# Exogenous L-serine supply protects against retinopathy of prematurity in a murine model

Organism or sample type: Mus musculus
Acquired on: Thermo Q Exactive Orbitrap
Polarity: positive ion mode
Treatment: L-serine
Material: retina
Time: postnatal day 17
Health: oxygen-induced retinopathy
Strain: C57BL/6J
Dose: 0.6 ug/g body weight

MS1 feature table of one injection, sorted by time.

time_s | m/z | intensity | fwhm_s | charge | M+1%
590 | 227.0477 | 3.4e4 | 7 | - | -
590 | 185.0525 | 2.8e4 | 10 | - | -
590 | 172.1519 | 2.3e4 | 25 | - | -
591 | 226.0441 | 1.2e5 | 13 | - | -
591 | 182.0370 | 1.1e5 | 6 | - | -
591 | 136.0473 | 5.6e4 | 8 | - | -
591 | 225.1258 | 5.3e4 | 12 | - | -
591 | 220.0362 | 3.7e4 | 10 | - | -
591 | 236.0713 | 3.2e4 | 10 | - | -
591 | 100.6465 | 3.0e4 | 18 | - | -
591 | 242.0178 | 2.9e4 | 10 | - | -
591 | 291.1538 | 2.8e4 | 7 | - | -
593 | 322.1055 | 1.9e5 | 11 | 1 | 10
593 | 344.0878 | 1.0e5 | 10 | - | -
593 | 160.1075 | 7.5e4 | 14 | - | -
593 | 260.0574 | 6.2e4 | 12 | - | -
593 | 360.0611 | 3.8e4 | 7 | - | -
593 | 170.0641 | 2.8e4 | 33 | - | -
594 | 204.0624 | 1.7e5 | 12 | - | -
594 | 213.0972 | 7.4e4 | 11 | - | -
594 | 183.0777 | 6.6e4 | 15 | - | -
594 | 109.0649 | 6.1e4 | 15 | - | -
594 | 163.0707 | 3.1e4 | 12 | - | -
594 | 137.0724 | 2.5e4 | 11 | - | -
596 | 204.1327 | 2.1e5 | 9 | - | -
596 | 103.9554 | 1.4e5 | 12 | - | -
596 | 144.0958 | 1.1e5 | 14 | - | -
596 | 103.0544 | 9.1e4 | 15 | - | -
596 | 173.0809 | 7.7e4 | 16 | - | -
596 | 129.0640 | 5.4e4 | 11 | - | -
596 | 214.0894 | 5.1e4 | 12 | - | -
596 | 107.0491 | 4.7e4 | 14 | - | -
596 | 247.1077 | 3.5e4 | 21 | - | -
596 | 134.0598 | 3.4e4 | 8 | - | -
596 | 284.1341 | 3.2e4 | 11 | - | -
596 | 126.0725 | 3.0e4 | 12 | - | -
596 | 263.0816 | 2.7e4 | 12 | - | -
596 | 195.1219 | 2.5e4 | 39 | - | -
596 | 171.1373 | 2.4e4 | 75 | - | -
596 | 203.0142 | 2.2e4 | 7 | - | -
597 | 101.0695 | 1.6e5 | 14 | - | -
597 | 137.0594 | 8.9e4 | 16 | - | -
597 | 243.1078 | 6.9e4 | 12 | - | -
597 | 212.0631 | 6.6e4 | 14 | - | -
597 | 175.0572 | 6.4e4 | 10 | - | -
597 | 194.0441 | 4.4e4 | 7 | - | -
597 | 236.9154 | 2.7e4 | 49 | - | -
597 | 91.0702 | 2.4e4 | 12 | - | -
598 | 181.0325 | 4.9e4 | 9 | - | -
598 | 119.0684 | 4.8e4 | 14 | - | -
598 | 129.0915 | 4.2e4 | 9 | - | -
598 | 275.1338 | 4.1e4 | 12 | - | -
598 | 234.0962 | 3.4e4 | 8 | - | -
598 | 271.0912 | 3.3e4 | 6 | - | -
598 | 192.0587 | 3.1e4 | 14 | - | -
598 | 257.2657 | 2.9e4 | 95 | - | -
598 | 123.0683 | 2.8e4 | 13 | - | -
598 | 174.1117 | 2.4e4 | 23 | - | -
600 | 219.9945 | 3.7e4 | 14 | - | -
601 | 237.9101 | 1.0e5 | 53 | - | -
601 | 242.0625 | 9.9e4 | 7 | - | -
601 | 229.1174 | 9.3e4 | 17 | - | -
601 | 257.9798 | 4.9e4 | 7 | - | -
601 | 184.0595 | 3.3e4 | 8 | - | -
601 | 258.0364 | 3.0e4 | 8 | - | -
601 | 236.9762 | 2.5e4 | 17 | - | -
602 | 244.1282 | 1.9e5 | 12 | - | -
602 | 220.0806 | 1.7e5 | 8 | - | -
602 | 242.0058 | 1.0e5 | 8 | - | -
602 | 160.0962 | 8.6e4 | 13 | - | -
602 | 130.9662 | 7.9e4 | 127 | - | -
602 | 235.9980 | 6.6e4 | 7 | - | -
602 | 379.1157 | 5.8e4 | 7 | - | -
602 | 70.0657 | 3.8e4 | 13 | - | -
602 | 263.0687 | 3.6e4 | 12 | - | -
602 | 204.0973 | 3.5e4 | 8 | - | -
602 | 93.0577 | 3.1e4 | 7 | - | -
602 | 261.1185 | 2.8e4 | 8 | - | -
602 | 227.1128 | 2.6e4 | 29 | - | -
602 | 186.0865 | 2.6e4 | 12 | - | -
602 | 187.0705 | 2.4e4 | 9 | - | -
602 | 146.9474 | 2.4e4 | 63 | - | -
602 | 322.8462 | 2.1e4 | 25 | - | -
604 | 332.0939 | 2.4e5 | 8 | 1 | 12
604 | 130.1135 | 1.8e5 | 9 | - | -
604 | 130.0598 | 1.6e5 | 9 | - | -
604 | 203.1018 | 1.6e5 | 12 | - | -
604 | 284.0787 | 1.5e5 | 14 | - | -
604 | 141.0178 | 1.4e5 | 7 | - | -
604 | 310.1120 | 1.3e5 | 9 | - | -
604 | 192.0495 | 1.2e5 | 9 | - | -
604 | 156.0746 | 1.2e5 | 9 | - | -
604 | 129.0182 | 8.3e4 | 8 | - | -
604 | 292.1015 | 8.2e4 | 9 | - | -
604 | 261.0415 | 7.9e4 | 8 | - | -
604 | 276.9974 | 6.6e4 | 9 | - | -
604 | 105.9536 | 6.2e4 | 62 | - | -
604 | 279.0520 | 6.1e4 | 8 | - | -
604 | 84.0955 | 5.6e4 | 12 | - | -
604 | 182.1262 | 5.5e4 | 8 | - | -
